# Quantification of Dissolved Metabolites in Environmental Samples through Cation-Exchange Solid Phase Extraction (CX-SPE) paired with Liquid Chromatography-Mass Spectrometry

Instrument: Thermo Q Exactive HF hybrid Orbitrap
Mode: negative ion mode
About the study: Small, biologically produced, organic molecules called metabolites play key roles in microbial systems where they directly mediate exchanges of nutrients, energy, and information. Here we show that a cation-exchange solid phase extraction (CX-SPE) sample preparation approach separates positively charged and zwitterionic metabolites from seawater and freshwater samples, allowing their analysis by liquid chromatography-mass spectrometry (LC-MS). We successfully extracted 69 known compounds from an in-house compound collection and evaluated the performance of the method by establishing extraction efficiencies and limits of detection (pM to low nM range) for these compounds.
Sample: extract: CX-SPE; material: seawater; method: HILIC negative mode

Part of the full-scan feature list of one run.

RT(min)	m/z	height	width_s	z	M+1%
13.84	281.052	7.5e4	14	-	-
13.84	212.132	6.5e4	76	-	-
13.84	84.990	4.1e4	79	-	-
13.84	74.961	4.1e4	92	-	-
13.85	61.017	8.8e4	9	-	-
13.85	155.988	4.2e4	11	-	-
13.87	114.935	1.0e5	5	-	-
13.92	222.915	4.9e4	68	-	-
13.94	61.027	5.6e4	21	-	-
13.94	138.978	3.8e4	12	-	-
13.97	416.843	5.6e4	30	-	-
13.97	320.896	4.0e4	58	-	-
13.98	61.001	2.5e5	8	-	-
13.98	218.105	4.0e4	41	-	-
14.00	94.992	4.3e4	9	-	-
14.00	126.934	3.7e4	33	-	-
14.05	268.925	1.1e5	95	-	-
14.08	110.939	7.7e4	37	-	-
14.08	219.089	4.0e4	36	-	-
14.08	339.201	3.9e4	43	-	-
14.10	136.942	1.2e5	34	-	-
14.10	153.030	3.8e4	18	-	-
14.10	141.030	3.8e4	69	-	-
14.10	258.922	3.7e4	9	-	-
14.12	116.034	4.4e4	20	-	-
14.13	227.330	3.9e4	16	-	-
14.16	61.002	9.2e4	10	-	-
14.18	118.998	1.1e5	25	-	-
14.18	82.960	4.8e4	28	-	-
14.20	166.957	1.8e5	193	-	-
14.20	93.020	5.6e4	22	-	-
14.20	157.012	5.0e4	13	-	-
14.20	173.035	4.5e4	60	-	-
14.20	197.083	4.5e4	57	-	-
14.20	121.059	4.4e4	32	-	-
14.20	96.019	3.8e4	17	-	-
14.21	122.035	3.2e5	16	-	-
14.21	155.036	5.6e4	18	-	-
14.21	182.047	4.7e4	12	-	-
14.21	94.040	4.2e4	20	-	-
